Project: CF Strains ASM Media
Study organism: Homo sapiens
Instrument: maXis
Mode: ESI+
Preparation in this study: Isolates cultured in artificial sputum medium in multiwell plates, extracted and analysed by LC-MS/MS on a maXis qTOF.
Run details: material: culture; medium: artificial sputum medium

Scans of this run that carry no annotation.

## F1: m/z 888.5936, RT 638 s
| mz | Intensity |
| :--- | :--- |
| 115.080 | 19 |
| 131.033 | 27 |
| 251.134 | 16 |
| 271.893 | 18 |
| 281.078 | 15 |
| 286.184 | 17 |
| 337.129 | 20 |
| 355.174 | 17 |
| 411.116 | 15 |
| 436.195 | 16 |
| 448.233 | 30 |
| 606.399 | 17 |
| 827.572 | 20 |
| 888.588 | 100 |

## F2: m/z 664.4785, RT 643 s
| mz | Intensity |
| :--- | :--- |
| 264.267 | 11 |
| 278.138 | 15 |
| 324.140 | 10 |
| 380.206 | 10 |
| 396.242 | 9 |
| 440.229 | 8 |
| 492.331 | 12 |
| 508.360 | 11 |
| 510.346 | 8 |
| 550.374 | 15 |
| 552.351 | 35 |
| 553.352 | 13 |
| 662.496 | 38 |
| 664.478 | 100 |

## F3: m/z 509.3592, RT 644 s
| mz | Intensity |
| :--- | :--- |
| 88.078 | 3 |
| 95.087 | 3 |
| 197.090 | 3 |
| 283.196 | 3 |
| 285.109 | 11 |
| 323.237 | 4 |
| 329.171 | 4 |
| 354.272 | 3 |
| 356.196 | 3 |
| 397.234 | 23 |
| 398.242 | 7 |
| 399.240 | 4 |
| 466.424 | 4 |
| 509.358 | 100 |

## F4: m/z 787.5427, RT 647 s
| mz | Intensity |
| :--- | :--- |
| 184.074 | 39 |
| 185.078 | 7 |
| 399.249 | 6 |
| 494.476 | 6 |
| 676.434 | 10 |
| 689.652 | 6 |
| 705.533 | 13 |
| 724.485 | 8 |
| 727.519 | 23 |
| 727.588 | 6 |
| 728.532 | 13 |
| 729.513 | 9 |
| 784.749 | 6 |
| 787.546 | 100 |

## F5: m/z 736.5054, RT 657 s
| mz | Intensity |
| :--- | :--- |
| 184.073 | 58 |
| 193.086 | 18 |
| 195.103 | 15 |
| 237.074 | 14 |
| 239.092 | 45 |
| 240.094 | 12 |
| 255.088 | 14 |
| 257.097 | 13 |
| 623.379 | 17 |
| 673.458 | 19 |
| 675.477 | 14 |
| 733.489 | 70 |
| 734.509 | 76 |
| 736.505 | 100 |

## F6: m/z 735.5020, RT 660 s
| mz | Intensity |
| :--- | :--- |
| 184.073 | 20 |
| 193.086 | 9 |
| 237.075 | 6 |
| 239.091 | 40 |
| 257.101 | 10 |
| 279.085 | 6 |
| 297.094 | 8 |
| 673.459 | 8 |
| 675.479 | 7 |
| 731.530 | 13 |
| 732.438 | 33 |
| 732.520 | 9 |
| 733.481 | 34 |
| 735.501 | 100 |

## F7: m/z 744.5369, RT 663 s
| mz | Intensity |
| :--- | :--- |
| 87.060 | 8 |
| 109.104 | 6 |
| 223.099 | 8 |
| 225.076 | 6 |
| 285.108 | 5 |
| 290.144 | 5 |
| 308.144 | 7 |
| 314.204 | 8 |
| 446.333 | 5 |
| 632.414 | 11 |
| 635.369 | 6 |
| 688.509 | 10 |
| 742.518 | 19 |
| 744.537 | 100 |

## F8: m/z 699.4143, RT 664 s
| mz | Intensity |
| :--- | :--- |
| 123.117 | 4 |
| 184.072 | 21 |
| 247.115 | 4 |
| 264.270 | 8 |
| 265.268 | 4 |
| 359.952 | 4 |
| 416.381 | 4 |
| 429.776 | 4 |
| 484.256 | 4 |
| 599.467 | 4 |
| 599.506 | 4 |
| 678.462 | 4 |
| 693.246 | 5 |
| 699.415 | 100 |

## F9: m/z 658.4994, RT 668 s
| mz | Intensity |
| :--- | :--- |
| 177.084 | 19 |
| 181.087 | 15 |
| 197.078 | 25 |
| 207.067 | 24 |
| 293.143 | 16 |
| 477.318 | 100 |
| 478.322 | 56 |
| 489.319 | 32 |
| 507.328 | 20 |
| 550.353 | 22 |
| 588.526 | 27 |
| 655.356 | 15 |
| 655.607 | 17 |
| 658.500 | 22 |

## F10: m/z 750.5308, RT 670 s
| mz | Intensity |
| :--- | :--- |
| 179.107 | 7 |
| 251.092 | 25 |
| 269.101 | 11 |
| 635.379 | 6 |
| 666.530 | 12 |
| 667.537 | 10 |
| 668.534 | 7 |
| 688.508 | 25 |
| 689.513 | 16 |
| 746.542 | 11 |
| 747.503 | 60 |
| 748.529 | 100 |
| 748.608 | 11 |
| 750.524 | 19 |

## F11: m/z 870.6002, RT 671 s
| mz | Intensity |
| :--- | :--- |
| 87.045 | 100 |
| 103.109 | 22 |
| 175.134 | 25 |
| 200.119 | 82 |
| 203.126 | 37 |
| 215.145 | 24 |
| 229.141 | 31 |
| 233.178 | 23 |
| 242.286 | 31 |
| 261.166 | 24 |
| 287.180 | 34 |
| 866.571 | 30 |
| 868.573 | 34 |
| 870.608 | 47 |

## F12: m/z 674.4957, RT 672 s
| mz | Intensity |
| :--- | :--- |
| 194.132 | 27 |
| 213.076 | 26 |
| 273.186 | 24 |
| 276.158 | 23 |
| 399.334 | 35 |
| 575.495 | 28 |
| 577.517 | 26 |
| 614.474 | 36 |
| 615.505 | 36 |
| 616.481 | 33 |
| 645.526 | 31 |
| 671.550 | 23 |
| 672.479 | 29 |
| 674.495 | 100 |

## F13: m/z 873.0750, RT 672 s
| mz | Intensity |
| :--- | :--- |
| 87.042 | 24 |
| 200.119 | 100 |
| 203.128 | 43 |
| 229.140 | 36 |
| 234.180 | 18 |
| 258.164 | 29 |
| 261.170 | 25 |
| 261.229 | 19 |
| 316.211 | 19 |
| 319.212 | 29 |
| 457.264 | 18 |
| 505.365 | 19 |
| 870.599 | 18 |
| 873.071 | 69 |

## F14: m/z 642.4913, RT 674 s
| mz | Intensity |
| :--- | :--- |
| 138.065 | 12 |
| 165.053 | 22 |
| 193.049 | 47 |
| 195.068 | 21 |
| 211.059 | 72 |
| 212.065 | 20 |
| 213.074 | 100 |
| 264.265 | 33 |
| 283.262 | 13 |
| 323.183 | 18 |
| 387.023 | 12 |
| 391.285 | 18 |
| 535.321 | 21 |
| 587.427 | 21 |

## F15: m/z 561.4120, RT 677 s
| mz | Intensity |
| :--- | :--- |
| 123.117 | 16 |
| 165.089 | 18 |
| 218.112 | 14 |
| 264.260 | 13 |
| 301.258 | 14 |
| 310.308 | 21 |
| 337.154 | 26 |
| 372.218 | 15 |
| 380.792 | 16 |
| 449.287 | 31 |
| 515.321 | 37 |
| 559.383 | 84 |
| 559.518 | 86 |
| 561.409 | 100 |

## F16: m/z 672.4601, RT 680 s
| mz | Intensity |
| :--- | :--- |
| 160.080 | 16 |
| 191.059 | 23 |
| 246.147 | 20 |
| 247.247 | 28 |
| 274.144 | 19 |
| 275.240 | 20 |
| 276.158 | 24 |
| 314.099 | 17 |
| 399.326 | 100 |
| 400.326 | 23 |
| 564.384 | 23 |
| 575.491 | 19 |
| 616.482 | 24 |
| 672.461 | 99 |

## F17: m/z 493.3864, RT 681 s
| mz | Intensity |
| :--- | :--- |
| 139.001 | 3 |
| 184.884 | 3 |
| 223.131 | 9 |
| 258.167 | 4 |
| 264.270 | 4 |
| 269.135 | 35 |
| 270.136 | 5 |
| 271.138 | 7 |
| 300.010 | 4 |
| 381.260 | 98 |
| 382.264 | 19 |
| 383.266 | 13 |
| 443.415 | 3 |
| 493.385 | 100 |

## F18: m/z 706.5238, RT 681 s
| mz | Intensity |
| :--- | :--- |
| 86.032 | 14 |
| 97.060 | 15 |
| 184.075 | 76 |
| 282.316 | 24 |
| 352.141 | 20 |
| 423.191 | 14 |
| 481.553 | 13 |
| 563.506 | 16 |
| 594.399 | 31 |
| 595.407 | 26 |
| 641.505 | 21 |
| 642.523 | 18 |
| 703.573 | 24 |
| 706.525 | 100 |

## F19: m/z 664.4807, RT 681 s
| mz | Intensity |
| :--- | :--- |
| 197.083 | 7 |
| 225.076 | 33 |
| 251.199 | 7 |
| 297.210 | 7 |
| 490.318 | 8 |
| 547.395 | 7 |
| 549.338 | 15 |
| 550.340 | 12 |
| 551.351 | 7 |
| 601.448 | 12 |
| 603.455 | 11 |
| 661.465 | 100 |
| 662.466 | 91 |
| 664.476 | 27 |

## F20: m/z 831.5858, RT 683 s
| mz | Intensity |
| :--- | :--- |
| 175.131 | 23 |
| 213.089 | 15 |
| 295.116 | 17 |
| 332.145 | 15 |
| 334.164 | 22 |
| 352.183 | 16 |
| 538.390 | 14 |
| 661.473 | 21 |
| 827.587 | 17 |
| 828.551 | 38 |
| 828.601 | 24 |
| 829.586 | 100 |
| 829.768 | 16 |
| 831.579 | 83 |

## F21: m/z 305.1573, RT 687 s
| mz | Intensity |
| :--- | :--- |
| 133.047 | 12 |
| 146.061 | 31 |
| 156.178 | 16 |
| 164.063 | 13 |
| 175.062 | 100 |
| 176.066 | 12 |
| 187.052 | 10 |
| 188.068 | 19 |
| 188.092 | 11 |
| 190.088 | 18 |
| 200.074 | 10 |
| 229.104 | 12 |
| 303.214 | 15 |
| 305.159 | 12 |

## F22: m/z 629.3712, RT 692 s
| mz | Intensity |
| :--- | :--- |
| 117.089 | 8 |
| 207.176 | 9 |
| 239.085 | 9 |
| 299.239 | 8 |
| 317.214 | 11 |
| 318.213 | 8 |
| 321.256 | 8 |
| 356.359 | 10 |
| 552.343 | 10 |
| 609.444 | 7 |
| 611.384 | 8 |
| 626.589 | 8 |
| 627.537 | 8 |
| 629.371 | 100 |

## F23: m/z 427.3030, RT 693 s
| mz | Intensity |
| :--- | :--- |
| 137.130 | 18 |
| 145.089 | 14 |
| 194.077 | 16 |
| 246.132 | 9 |
| 247.106 | 12 |
| 280.269 | 16 |
| 330.264 | 11 |
| 371.163 | 9 |
| 395.152 | 11 |
| 406.398 | 14 |
| 425.286 | 12 |
| 425.298 | 9 |
| 425.382 | 17 |
| 427.306 | 100 |

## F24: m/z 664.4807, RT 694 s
| mz | Intensity |
| :--- | :--- |
| 138.102 | 14 |
| 210.059 | 17 |
| 251.198 | 13 |
| 297.186 | 14 |
| 379.212 | 14 |
| 489.323 | 19 |
| 551.355 | 28 |
| 601.445 | 19 |
| 603.465 | 15 |
| 605.573 | 16 |
| 660.521 | 14 |
| 661.461 | 87 |
| 662.470 | 79 |
| 664.479 | 100 |

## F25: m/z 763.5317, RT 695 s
| mz | Intensity |
| :--- | :--- |
| 159.823 | 12 |
| 178.082 | 9 |
| 184.072 | 100 |
| 185.102 | 10 |
| 203.178 | 9 |
| 229.143 | 8 |
| 280.083 | 8 |
| 346.188 | 9 |
| 363.183 | 9 |
| 576.516 | 8 |
| 760.569 | 15 |
| 761.515 | 31 |
| 761.584 | 15 |
| 763.531 | 60 |

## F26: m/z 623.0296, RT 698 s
| mz | Intensity |
| :--- | :--- |
| 252.265 | 47 |
| 262.252 | 45 |
| 291.946 | 33 |
| 340.357 | 36 |
| 393.982 | 38 |
| 413.987 | 38 |
| 476.018 | 40 |
| 511.269 | 41 |
| 540.008 | 84 |
| 540.047 | 34 |
| 558.008 | 78 |
| 569.336 | 43 |
| 620.362 | 59 |
| 623.030 | 100 |

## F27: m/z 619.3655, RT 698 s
| mz | Intensity |
| :--- | :--- |
| 107.051 | 30 |
| 113.059 | 35 |
| 147.114 | 33 |
| 186.968 | 36 |
| 227.988 | 35 |
| 248.981 | 29 |
| 288.938 | 42 |
| 393.968 | 34 |
| 415.986 | 52 |
| 431.995 | 33 |
| 516.318 | 38 |
| 539.996 | 100 |
| 567.346 | 32 |
| 619.362 | 69 |

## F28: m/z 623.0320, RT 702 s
| mz | Intensity |
| :--- | :--- |
| 252.172 | 24 |
| 262.249 | 43 |
| 264.266 | 100 |
| 282.285 | 24 |
| 282.323 | 19 |
| 331.954 | 23 |
| 415.409 | 18 |
| 475.992 | 30 |
| 540.011 | 67 |
| 558.008 | 19 |
| 562.500 | 19 |
| 619.374 | 22 |
| 620.363 | 20 |
| 623.030 | 50 |

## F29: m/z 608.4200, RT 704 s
| mz | Intensity |
| :--- | :--- |
| 109.098 | 3 |
| 121.059 | 2 |
| 121.103 | 4 |
| 151.152 | 2 |
| 207.056 | 3 |
| 255.240 | 4 |
| 264.267 | 10 |
| 306.219 | 3 |
| 341.313 | 3 |
| 493.147 | 3 |
| 503.508 | 2 |
| 532.364 | 3 |
| 572.548 | 3 |
| 608.420 | 100 |

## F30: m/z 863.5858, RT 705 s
| mz | Intensity |
| :--- | :--- |
| 200.155 | 15 |
| 274.178 | 19 |
| 274.264 | 13 |
| 276.156 | 43 |
| 277.170 | 13 |
| 292.303 | 13 |
| 367.184 | 12 |
| 385.182 | 12 |
| 542.391 | 13 |
| 649.372 | 13 |
| 859.802 | 17 |
| 860.611 | 18 |
| 861.568 | 38 |
| 863.583 | 100 |

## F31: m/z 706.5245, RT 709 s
| mz | Intensity |
| :--- | :--- |
| 124.087 | 14 |
| 184.074 | 18 |
| 260.166 | 27 |
| 316.194 | 11 |
| 362.197 | 16 |
| 474.312 | 14 |
| 482.265 | 22 |
| 548.399 | 16 |
| 586.438 | 12 |
| 594.398 | 20 |
| 595.402 | 19 |
| 596.411 | 11 |
| 605.455 | 11 |
| 706.524 | 100 |

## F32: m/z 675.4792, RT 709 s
| mz | Intensity |
| :--- | :--- |
| 131.040 | 14 |
| 141.177 | 13 |
| 177.088 | 15 |
| 238.201 | 14 |
| 239.091 | 22 |
| 350.239 | 13 |
| 405.262 | 13 |
| 546.268 | 13 |
| 577.563 | 13 |
| 614.476 | 14 |
| 616.485 | 14 |
| 672.516 | 18 |
| 672.588 | 14 |
| 675.482 | 100 |

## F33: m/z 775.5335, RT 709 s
| mz | Intensity |
| :--- | :--- |
| 89.064 | 18 |
| 161.118 | 15 |
| 227.023 | 14 |
| 248.060 | 15 |
| 255.161 | 14 |
| 260.161 | 16 |
| 265.068 | 18 |
| 283.079 | 27 |
| 437.808 | 19 |
| 466.286 | 14 |
| 509.356 | 15 |
| 771.497 | 15 |
| 772.580 | 17 |
| 775.534 | 100 |

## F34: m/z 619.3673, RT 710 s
| mz | Intensity |
| :--- | :--- |
| 177.165 | 18 |
| 208.888 | 17 |
| 261.178 | 17 |
| 264.268 | 26 |
| 264.294 | 19 |
| 286.154 | 17 |
| 398.162 | 21 |
| 409.269 | 17 |
| 415.980 | 18 |
| 497.443 | 16 |
| 540.005 | 56 |
| 558.010 | 20 |
| 573.359 | 17 |
| 619.367 | 100 |

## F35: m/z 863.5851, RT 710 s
| mz | Intensity |
| :--- | :--- |
| 95.084 | 6 |
| 167.071 | 6 |
| 200.162 | 9 |
| 233.083 | 7 |
| 276.157 | 10 |
| 284.143 | 7 |
| 309.094 | 7 |
| 311.110 | 12 |
| 367.179 | 9 |
| 692.454 | 7 |
| 803.570 | 7 |
| 859.601 | 7 |
| 861.567 | 35 |
| 863.583 | 100 |

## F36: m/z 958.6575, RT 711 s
| mz | Intensity |
| :--- | :--- |
| 117.091 | 14 |
| 200.124 | 18 |
| 406.183 | 14 |
| 407.236 | 11 |
| 487.262 | 11 |
| 489.973 | 11 |
| 564.235 | 13 |
| 577.448 | 11 |
| 595.393 | 11 |
| 902.585 | 11 |
| 956.494 | 17 |
| 956.659 | 33 |
| 956.777 | 12 |
| 958.660 | 100 |

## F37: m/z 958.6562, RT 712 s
| mz | Intensity |
| :--- | :--- |
| 175.139 | 13 |
| 200.121 | 15 |
| 231.194 | 10 |
| 311.098 | 10 |
| 314.173 | 10 |
| 319.175 | 13 |
| 345.715 | 10 |
| 360.178 | 12 |
| 403.203 | 10 |
| 406.191 | 10 |
| 462.243 | 16 |
| 761.969 | 12 |
| 956.648 | 24 |
| 958.657 | 100 |

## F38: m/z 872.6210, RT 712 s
| mz | Intensity |
| :--- | :--- |
| 203.130 | 16 |
| 239.162 | 13 |
| 267.080 | 12 |
| 333.263 | 14 |
| 367.104 | 12 |
| 420.196 | 19 |
| 438.250 | 14 |
| 445.297 | 13 |
| 592.373 | 12 |
| 747.497 | 16 |
| 808.707 | 17 |
| 870.343 | 13 |
| 870.598 | 20 |
| 872.624 | 100 |

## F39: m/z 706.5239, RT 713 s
| mz | Intensity |
| :--- | :--- |
| 184.075 | 23 |
| 251.232 | 11 |
| 258.152 | 12 |
| 260.165 | 25 |
| 344.180 | 12 |
| 350.127 | 14 |
| 382.211 | 15 |
| 462.247 | 12 |
| 474.315 | 11 |
| 550.406 | 12 |
| 556.940 | 11 |
| 594.405 | 47 |
| 606.548 | 12 |
| 706.526 | 100 |

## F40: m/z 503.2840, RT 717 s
| mz | Intensity |
| :--- | :--- |
| 109.062 | 14 |
| 121.065 | 15 |
| 158.963 | 15 |
| 252.273 | 17 |
| 260.154 | 15 |
| 304.986 | 15 |
| 437.189 | 16 |
| 443.123 | 19 |
| 457.277 | 62 |
| 458.278 | 20 |
| 459.226 | 16 |
| 463.389 | 14 |
| 500.303 | 13 |
| 503.282 | 100 |

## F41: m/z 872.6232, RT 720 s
| mz | Intensity |
| :--- | :--- |
| 87.053 | 4 |
| 186.137 | 5 |
| 286.178 | 5 |
| 336.169 | 5 |
| 381.176 | 7 |
| 532.313 | 5 |
| 644.488 | 6 |
| 665.421 | 5 |
| 745.527 | 4 |
| 812.593 | 6 |
| 815.557 | 5 |
| 816.604 | 5 |
| 870.604 | 21 |
| 872.619 | 100 |

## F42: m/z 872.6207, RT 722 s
| mz | Intensity |
| :--- | :--- |
| 87.047 | 10 |
| 217.113 | 5 |
| 310.225 | 6 |
| 325.119 | 6 |
| 341.202 | 5 |
| 363.160 | 5 |
| 380.170 | 9 |
| 532.326 | 8 |
| 704.482 | 7 |
| 763.604 | 5 |
| 796.649 | 7 |
| 813.608 | 6 |
| 870.604 | 24 |
| 872.620 | 100 |

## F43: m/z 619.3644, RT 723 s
| mz | Intensity |
| :--- | :--- |
| 82.068 | 19 |
| 127.994 | 26 |
| 134.062 | 21 |
| 231.895 | 18 |
| 248.163 | 18 |
| 264.270 | 23 |
| 290.934 | 18 |
| 364.320 | 18 |
| 490.280 | 19 |
| 507.507 | 20 |
| 539.995 | 18 |
| 574.374 | 19 |
| 617.375 | 19 |
| 619.363 | 100 |

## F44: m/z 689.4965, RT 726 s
| mz | Intensity |
| :--- | :--- |
| 119.109 | 10 |
| 128.152 | 8 |
| 153.056 | 8 |
| 209.083 | 8 |
| 217.188 | 9 |
| 223.060 | 8 |
| 237.079 | 8 |
| 254.291 | 8 |
| 575.506 | 11 |
| 577.366 | 16 |
| 598.511 | 8 |
| 686.459 | 10 |
| 686.522 | 8 |
| 689.496 | 100 |

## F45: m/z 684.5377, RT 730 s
| mz | Intensity |
| :--- | :--- |
| 115.042 | 10 |
| 149.060 | 11 |
| 177.055 | 19 |
| 193.058 | 10 |
| 221.045 | 22 |
| 239.055 | 100 |
| 240.063 | 13 |
| 251.127 | 10 |
| 269.140 | 10 |
| 295.116 | 11 |
| 297.128 | 12 |
| 313.127 | 14 |
| 452.968 | 11 |
| 577.371 | 10 |

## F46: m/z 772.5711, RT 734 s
| mz | Intensity |
| :--- | :--- |
| 146.982 | 11 |
| 157.129 | 7 |
| 195.009 | 10 |
| 265.068 | 9 |
| 268.089 | 10 |
| 323.131 | 8 |
| 391.283 | 32 |
| 392.291 | 12 |
| 424.273 | 8 |
| 425.275 | 14 |
| 637.046 | 7 |
| 661.443 | 8 |
| 770.554 | 10 |
| 772.571 | 100 |

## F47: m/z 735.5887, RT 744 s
| mz | Intensity |
| :--- | :--- |
| 184.073 | 74 |
| 185.077 | 22 |
| 279.129 | 31 |
| 391.260 | 100 |
| 392.266 | 40 |
| 409.273 | 57 |
| 410.274 | 27 |
| 521.396 | 80 |
| 522.401 | 20 |
| 624.414 | 18 |
| 651.537 | 32 |
| 668.533 | 18 |
| 733.466 | 20 |
| 735.582 | 29 |

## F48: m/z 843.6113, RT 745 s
| mz | Intensity |
| :--- | :--- |
| 222.124 | 7 |
| 227.834 | 10 |
| 229.141 | 7 |
| 233.173 | 8 |
| 282.278 | 9 |
| 306.133 | 8 |
| 403.285 | 9 |
| 591.643 | 7 |
| 671.462 | 7 |
| 761.604 | 10 |
| 783.593 | 17 |
| 784.585 | 10 |
| 785.579 | 10 |
| 843.612 | 100 |

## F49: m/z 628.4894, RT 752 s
| mz | Intensity |
| :--- | :--- |
| 161.075 | 6 |
| 162.055 | 6 |
| 219.061 | 6 |
| 224.872 | 7 |
| 246.154 | 5 |
| 378.703 | 6 |
| 559.556 | 6 |
| 560.125 | 6 |
| 560.502 | 100 |
| 561.502 | 28 |
| 562.437 | 5 |
| 562.498 | 11 |
| 625.561 | 6 |
| 626.573 | 5 |

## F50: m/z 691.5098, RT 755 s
| mz | Intensity |
| :--- | :--- |
| 260.090 | 6 |
| 465.238 | 8 |
| 467.261 | 9 |
| 538.576 | 7 |
| 538.606 | 7 |
| 560.134 | 6 |
| 560.503 | 28 |
| 561.497 | 10 |
| 577.359 | 15 |
| 579.386 | 14 |
| 581.386 | 6 |
| 663.248 | 6 |
| 689.496 | 47 |
| 691.509 | 100 |

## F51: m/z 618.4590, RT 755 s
| mz | Intensity |
| :--- | :--- |
| 167.058 | 8 |
| 242.283 | 8 |
| 327.025 | 8 |
| 345.249 | 9 |
| 504.345 | 8 |
| 542.219 | 9 |
| 560.499 | 100 |
| 560.586 | 10 |
| 561.505 | 37 |
| 562.512 | 11 |
| 573.360 | 10 |
| 615.580 | 11 |
| 616.156 | 11 |
| 616.594 | 11 |

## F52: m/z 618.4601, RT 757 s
| mz | Intensity |
| :--- | :--- |
| 80.951 | 9 |
| 82.946 | 9 |
| 115.074 | 11 |
| 151.049 | 9 |
| 263.154 | 10 |
| 305.749 | 9 |
| 375.076 | 9 |
| 533.341 | 9 |
| 560.502 | 100 |
| 561.505 | 33 |
| 562.414 | 9 |
| 573.361 | 11 |
| 615.569 | 9 |
| 616.596 | 15 |

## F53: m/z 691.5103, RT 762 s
| mz | Intensity |
| :--- | :--- |
| 95.086 | 18 |
| 165.053 | 19 |
| 174.120 | 18 |
| 203.131 | 19 |
| 208.127 | 21 |
| 386.277 | 19 |
| 406.292 | 19 |
| 444.434 | 20 |
| 560.494 | 22 |
| 577.391 | 25 |
| 579.381 | 23 |
| 689.445 | 25 |
| 689.498 | 46 |
| 691.510 | 100 |

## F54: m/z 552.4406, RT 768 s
| mz | Intensity |
| :--- | :--- |
| 89.062 | 15 |
| 212.240 | 12 |
| 239.165 | 10 |
| 247.281 | 12 |
| 265.174 | 15 |
| 270.195 | 12 |
| 288.196 | 100 |
| 289.202 | 25 |
| 290.217 | 15 |
| 313.227 | 11 |
| 478.161 | 11 |
| 550.346 | 11 |
| 550.628 | 88 |
| 552.435 | 16 |

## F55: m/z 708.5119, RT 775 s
| mz | Intensity |
| :--- | :--- |
| 286.148 | 15 |
| 305.157 | 16 |
| 322.170 | 30 |
| 495.266 | 69 |
| 496.260 | 19 |
| 551.329 | 98 |
| 552.333 | 45 |
| 553.327 | 26 |
| 607.393 | 100 |
| 608.395 | 39 |
| 609.399 | 25 |
| 663.450 | 94 |
| 664.460 | 34 |
| 665.466 | 26 |

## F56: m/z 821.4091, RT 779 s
| mz | Intensity |
| :--- | :--- |
| 110.101 | 9 |
| 158.154 | 17 |
| 159.061 | 11 |
| 159.140 | 13 |
| 162.114 | 10 |
| 184.074 | 11 |
| 287.184 | 11 |
| 475.296 | 9 |
| 510.334 | 10 |
| 514.487 | 12 |
| 565.119 | 11 |
| 685.435 | 100 |
| 686.444 | 35 |
| 687.443 | 14 |

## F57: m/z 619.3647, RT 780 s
| mz | Intensity |
| :--- | :--- |
| 156.108 | 30 |
| 264.273 | 71 |
| 268.000 | 29 |
| 295.264 | 33 |
| 378.297 | 32 |
| 475.976 | 32 |
| 478.021 | 32 |
| 515.302 | 31 |
| 540.004 | 50 |
| 560.490 | 44 |
| 573.349 | 38 |
| 616.587 | 29 |
| 617.576 | 40 |
| 619.360 | 100 |

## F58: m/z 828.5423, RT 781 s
| mz | Intensity |
| :--- | :--- |
| 83.060 | 15 |
| 124.086 | 29 |
| 144.936 | 12 |
| 162.129 | 12 |
| 163.097 | 11 |
| 165.115 | 31 |
| 166.097 | 100 |
| 167.095 | 15 |
| 168.098 | 17 |
| 184.074 | 12 |
| 533.331 | 14 |
| 607.385 | 14 |
| 657.394 | 12 |
| 762.495 | 12 |

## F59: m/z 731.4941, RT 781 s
| mz | Intensity |
| :--- | :--- |
| 87.045 | 3 |
| 146.091 | 3 |
| 184.076 | 3 |
| 570.561 | 2 |
| 674.160 | 3 |
| 685.434 | 8 |
| 686.438 | 100 |
| 686.573 | 4 |
| 687.439 | 83 |
| 687.535 | 4 |
| 688.442 | 21 |
| 689.451 | 6 |
| 690.496 | 3 |
| 704.453 | 3 |

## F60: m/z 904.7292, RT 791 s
| mz | Intensity |
| :--- | :--- |
| 124.083 | 30 |
| 162.077 | 31 |
| 175.953 | 14 |
| 242.285 | 100 |
| 243.042 | 14 |
| 243.291 | 32 |
| 247.165 | 28 |
| 286.990 | 23 |
| 478.844 | 14 |
| 575.497 | 26 |
| 607.387 | 26 |
| 646.068 | 14 |
| 663.456 | 27 |
| 894.084 | 15 |

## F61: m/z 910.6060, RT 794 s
| mz | Intensity |
| :--- | :--- |
| 124.087 | 51 |
| 162.082 | 15 |
| 180.910 | 15 |
| 247.165 | 100 |
| 248.166 | 31 |
| 249.184 | 17 |
| 279.060 | 14 |
| 284.029 | 14 |
| 286.990 | 14 |
| 339.296 | 14 |
| 415.449 | 14 |
| 575.502 | 38 |
| 577.517 | 29 |
| 578.517 | 29 |

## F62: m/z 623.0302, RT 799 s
| mz | Intensity |
| :--- | :--- |
| 213.182 | 43 |
| 289.949 | 56 |
| 308.949 | 40 |
| 331.954 | 50 |
| 349.956 | 41 |
| 373.959 | 41 |
| 413.970 | 40 |
| 431.129 | 41 |
| 439.411 | 89 |
| 475.997 | 100 |
| 477.987 | 51 |
| 558.017 | 100 |
| 602.047 | 41 |
| 623.034 | 93 |

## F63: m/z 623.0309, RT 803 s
| mz | Intensity |
| :--- | :--- |
| 289.944 | 23 |
| 291.950 | 19 |
| 331.953 | 18 |
| 393.969 | 17 |
| 395.966 | 23 |
| 413.983 | 36 |
| 415.975 | 17 |
| 475.994 | 39 |
| 477.992 | 31 |
| 478.987 | 20 |
| 540.008 | 98 |
| 558.017 | 40 |
| 579.307 | 17 |
| 623.028 | 100 |

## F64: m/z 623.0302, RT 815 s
| mz | Intensity |
| :--- | :--- |
| 127.007 | 15 |
| 269.901 | 16 |
| 331.955 | 23 |
| 333.947 | 15 |
| 393.967 | 30 |
| 395.973 | 19 |
| 413.970 | 15 |
| 419.873 | 16 |
| 475.996 | 16 |
| 477.989 | 32 |
| 540.005 | 100 |
| 541.006 | 17 |
| 558.016 | 22 |
| 623.032 | 80 |

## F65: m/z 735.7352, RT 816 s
| mz | Intensity |
| :--- | :--- |
| 184.074 | 20 |
| 223.042 | 10 |
| 244.131 | 12 |
| 503.592 | 11 |
| 561.264 | 13 |
| 571.815 | 11 |
| 588.448 | 13 |
| 592.055 | 13 |
| 595.301 | 11 |
| 613.583 | 13 |
| 639.877 | 13 |
| 644.011 | 100 |
| 645.018 | 16 |
| 652.738 | 11 |
